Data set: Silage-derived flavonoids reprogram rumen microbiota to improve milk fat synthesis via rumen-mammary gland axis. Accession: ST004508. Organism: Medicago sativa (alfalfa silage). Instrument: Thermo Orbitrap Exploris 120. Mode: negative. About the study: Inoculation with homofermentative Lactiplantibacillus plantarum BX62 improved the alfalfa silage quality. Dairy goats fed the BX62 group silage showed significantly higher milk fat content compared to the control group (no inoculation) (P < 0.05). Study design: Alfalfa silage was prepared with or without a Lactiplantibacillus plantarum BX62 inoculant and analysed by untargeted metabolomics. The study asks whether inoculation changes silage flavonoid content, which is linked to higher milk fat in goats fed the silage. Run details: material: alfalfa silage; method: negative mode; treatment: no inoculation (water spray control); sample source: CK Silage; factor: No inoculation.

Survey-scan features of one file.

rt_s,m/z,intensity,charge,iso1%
184,383.0782,3.2e6,2,29
184,751.2943,2.4e6,1,47
184,353.0861,2.1e6,-,-
184,767.1644,2.1e6,1,35
184,815.1620,1.7e6,-,-
184,463.0863,1.4e6,-,-
184,805.2154,1.3e6,-,-
184,185.1173,1.1e6,-,-
184,401.1584,1.1e6,-,-
185,320.1158,5.7e6,-,-
185,411.1312,5.4e6,1,17
185,759.2104,3.8e6,1,43
185,195.1017,2.3e6,-,-
185,338.1593,2.3e6,-,-
185,241.1432,1.8e6,-,-
185,524.2015,1.8e6,-,-
185,217.1435,1.7e6,-,-
185,344.1700,1.6e6,-,-
185,887.6865,1.4e6,-,-
185,329.1702,1.4e6,-,-
185,357.1646,1.3e6,-,-
185,359.1689,1.0e6,-,-
185,519.1115,1.0e6,-,-
185,325.1273,1.0e6,-,-
185,283.1538,7.6e6,1,16
185,177.0549,4.4e6,-,-
185,813.1482,4.3e6,1,43
185,378.1760,3.0e6,-,-
185,195.1380,2.7e6,-,-
185,329.1127,2.6e6,-,-
185,333.1903,2.5e6,-,-
185,447.1851,2.1e6,-,-
185,495.0919,1.9e6,-,-
185,631.2371,1.6e6,-,-
185,651.1903,1.6e6,-,-
185,271.1644,1.4e6,-,-
185,431.1328,1.3e6,-,-
185,341.1017,1.2e6,-,-
185,237.0757,1.1e6,-,-
185,464.2054,1.1e6,-,-
185,645.2524,9.8e5,-,-
185,679.2194,7.8e6,1,34
185,393.0479,3.8e6,1,17
185,943.1746,3.8e6,1,50
185,244.1179,3.0e6,-,-
185,267.0861,2.8e6,-,-
185,179.1068,2.2e6,-,-
185,297.1693,2.2e6,-,-
185,531.1700,1.1e6,-,-
185,393.0816,1.1e6,-,-
185,581.2011,1.0e6,-,-
185,259.1092,1.0e6,-,-
186,891.3619,3.6e6,1,52
186,301.0702,3.3e6,-,-
186,960.1966,2.4e6,2,95
186,591.1991,2.0e6,1,34
186,686.2226,9.9e5,-,-
186,663.2650,3.7e6,1,37
186,459.1277,3.5e6,1,29
186,248.0915,1.6e6,-,-
186,200.0919,1.4e6,-,-
186,962.7857,1.2e6,-,-
186,559.2009,1.0e6,-,-
186,479.0808,5.8e6,2,43
186,553.2058,4.7e6,1,38
186,367.1016,3.3e6,1,20
186,273.1331,3.3e6,-,-
186,1033.7078,2.9e6,2,177
186,794.7151,2.0e6,-,-
186,271.0600,1.9e6,-,-
186,307.1172,1.6e6,-,-
186,355.1019,1.6e6,-,-
186,147.0444,1.3e6,-,-
186,503.2474,1.1e6,-,-
186,793.2042,1.1e6,-,-
186,417.1163,1.1e6,-,-
186,504.1071,1.0e6,-,-
186,369.1321,9.7e5,-,-
187,695.1698,3.8e6,2,64
187,301.1755,3.1e6,-,-
187,397.1139,3.0e6,-,-
187,363.0703,2.2e6,-,-
187,397.1980,2.0e6,-,-
187,464.0941,1.6e6,-,-
187,651.3114,1.3e6,-,-
187,392.0725,1.2e6,-,-
187,510.1859,1.1e6,-,-
187,295.1174,1.1e6,-,-
187,599.2111,1.1e6,-,-
187,583.2007,3.0e6,1,34
187,363.1285,2.9e6,-,-
187,466.1734,2.0e6,-,-
187,229.1070,1.1e6,-,-
187,945.1894,3.8e6,2,83
187,268.1044,2.1e6,-,-
187,403.1379,1.9e6,-,-
187,815.2360,9.8e5,-,-
187,582.2756,9.6e5,-,-
187,515.2472,9.4e5,-,-
188,537.2165,7.5e6,1,27
188,305.1049,5.3e6,-,-
188,1011.1999,5.2e6,1,50
188,309.0172,4.6e6,-,-
188,696.1773,3.9e6,2,62
188,237.1121,3.6e6,-,-
188,462.2147,3.4e6,1,33
188,329.0645,3.3e6,-,-
188,708.1750,2.8e6,1,34
188,867.3253,2.6e6,1,40
188,383.1250,2.1e6,-,-
188,413.1459,2.0e6,-,-
188,781.3084,1.7e6,1,58
188,211.0601,1.6e6,-,-
188,421.1854,1.5e6,-,-
188,458.2376,1.5e6,-,-
188,378.1540,1.5e6,-,-
188,767.2590,1.3e6,-,-
188,629.2217,1.3e6,-,-
188,795.1828,1.2e6,-,-
188,295.0612,1.1e6,-,-
188,725.2994,1.1e6,-,-
188,314.1231,1.1e6,-,-
188,303.0600,1.1e6,-,-
188,659.1224,1.0e6,-,-
188,435.1856,9.8e5,-,-
188,757.1953,5.7e6,1,45
188,259.1174,3.2e6,-,-
188,395.1246,2.6e6,-,-
188,397.1390,2.3e6,-,-
188,242.1022,1.7e6,-,-
188,363.2254,1.7e6,-,-
188,207.0652,1.4e6,-,-
188,269.1747,1.0e6,-,-
188,390.1330,9.4e5,-,-
188,272.1572,6.2e6,-,-
188,429.1745,5.6e6,1,22
188,419.1691,4.5e6,1,28
188,1018.2009,3.9e6,2,110
188,819.2320,3.7e6,1,46
188,309.1331,3.3e6,-,-
188,392.1680,2.3e6,-,-
188,258.0976,2.0e6,-,-
188,391.5668,1.8e6,-,-
188,330.1543,1.7e6,-,-
188,371.1328,1.5e6,-,-
188,220.0968,1.5e6,-,-
188,462.1893,1.2e6,-,-
188,369.0959,1.1e6,-,-
188,525.1048,1.0e6,-,-
189,551.2324,2.3e6,-,-
189,285.1331,2.0e6,-,-
189,387.1068,1.5e6,-,-
189,615.2401,1.2e6,-,-
189,842.6712,1.1e6,-,-
189,526.1201,8.2e6,2,51
189,551.1383,8.2e6,1,32
189,930.1852,5.6e6,2,105
189,300.1436,4.3e6,1,17
189,681.1714,3.5e6,2,71
189,417.1536,2.4e6,-,-
189,541.1572,2.1e6,-,-
189,120.0118,2.0e6,-,-
189,400.0700,2.0e6,2,46
189,375.2006,1.8e6,-,-
189,477.1016,1.8e6,-,-
189,680.1646,1.7e6,2,68
189,273.1232,1.7e6,-,-
189,95.2429,1.4e6,-,-
189,241.0716,1.0e6,-,-
189,341.1012,9.7e5,-,-
190,1003.6972,5.3e6,2,148
190,339.1219,4.4e6,1,23
190,988.1903,3.8e6,2,76
190,327.1223,3.5e6,-,-
190,517.1903,3.3e6,1,23
190,424.2171,2.7e6,-,-
190,561.2171,1.7e6,-,-
190,319.1749,1.7e6,-,-
190,857.6762,1.6e6,-,-
190,211.1328,1.6e6,-,-
190,421.0929,1.5e6,2,67
190,265.1197,1.4e6,-,-
190,274.0919,1.1e6,-,-
190,333.1545,1.1e6,-,-
190,436.1626,1.1e6,-,-
190,247.1538,4.2e6,-,-
190,341.1376,4.0e6,-,-
190,915.1799,4.0e6,2,91
190,144.0447,3.6e6,-,-
190,635.1591,2.5e6,1,42
190,315.1435,1.8e6,-,-
190,769.1584,1.0e6,-,-
190,298.1281,1.0e6,-,-
190,391.0652,4.6e6,-,-
190,289.1642,4.5e6,1,17
190,793.2058,3.1e6,2,82
190,667.1852,3.1e6,-,-
190,703.1333,2.8e6,1,40
190,619.1928,2.4e6,-,-
190,843.1988,1.9e6,1,51
